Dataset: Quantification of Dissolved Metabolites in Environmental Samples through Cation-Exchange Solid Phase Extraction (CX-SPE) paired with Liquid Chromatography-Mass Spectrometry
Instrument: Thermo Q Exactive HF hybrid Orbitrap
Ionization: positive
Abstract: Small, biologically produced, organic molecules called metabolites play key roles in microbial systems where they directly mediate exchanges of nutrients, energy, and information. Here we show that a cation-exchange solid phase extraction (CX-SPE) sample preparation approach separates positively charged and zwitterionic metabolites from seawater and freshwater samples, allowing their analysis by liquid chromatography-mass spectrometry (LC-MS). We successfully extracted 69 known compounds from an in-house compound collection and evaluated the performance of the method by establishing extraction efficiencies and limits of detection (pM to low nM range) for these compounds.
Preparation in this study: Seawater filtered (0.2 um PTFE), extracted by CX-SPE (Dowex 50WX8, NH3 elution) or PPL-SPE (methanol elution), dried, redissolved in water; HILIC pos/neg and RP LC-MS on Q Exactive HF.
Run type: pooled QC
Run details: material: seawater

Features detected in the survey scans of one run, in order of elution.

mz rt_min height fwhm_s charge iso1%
181.170 13.56 1.3e4 12 - -
188.942 13.59 1.3e4 49 - -
341.087 13.63 1.4e4 6 - -
447.347 13.63 1.3e4 54 - -
290.884 13.64 2.3e4 87 - -
351.938 13.64 2.1e4 77 - -
146.926 13.64 1.8e4 91 - -
213.094 13.64 1.8e4 8 - -
89.060 13.64 1.4e4 87 - -
397.398 13.64 1.4e4 35 - -
122.007 13.66 6.5e4 154 - -
170.096 13.66 1.4e4 23 - -
452.322 13.66 1.3e4 78 - -
405.010 13.68 1.6e4 10 - -
187.945 13.68 1.5e4 36 - -
96.958 13.69 1.5e4 113 - -
296.918 13.71 2.8e4 85 - -
584.089 13.71 2.2e4 13 - -
246.965 13.71 1.9e4 14 - -
305.048 13.71 1.6e4 19 - -
276.895 13.71 1.4e4 19 - -
256.264 13.71 1.3e4 10 - -
242.223 13.73 1.4e4 56 - -
186.944 13.74 8.5e4 101 - -
466.990 13.76 1.4e4 46 - -
285.229 13.76 1.3e4 40 - -
418.893 13.77 1.3e4 45 - -
353.207 13.79 1.3e4 35 - -
292.908 13.81 2.1e4 62 - -
396.916 13.81 1.6e4 79 - -
317.997 13.81 1.4e4 29 - -
202.922 13.84 2.1e4 92 - -
209.154 13.84 1.7e4 259 - -
378.901 13.84 1.6e4 107 - -
164.971 13.84 1.4e4 17 - -
438.842 13.86 2.4e4 37 - -
422.868 13.86 1.8e4 105 - -
162.929 13.86 1.6e4 60 - -
227.140 13.86 1.5e4 76 - -
332.869 13.87 1.5e4 81 - -
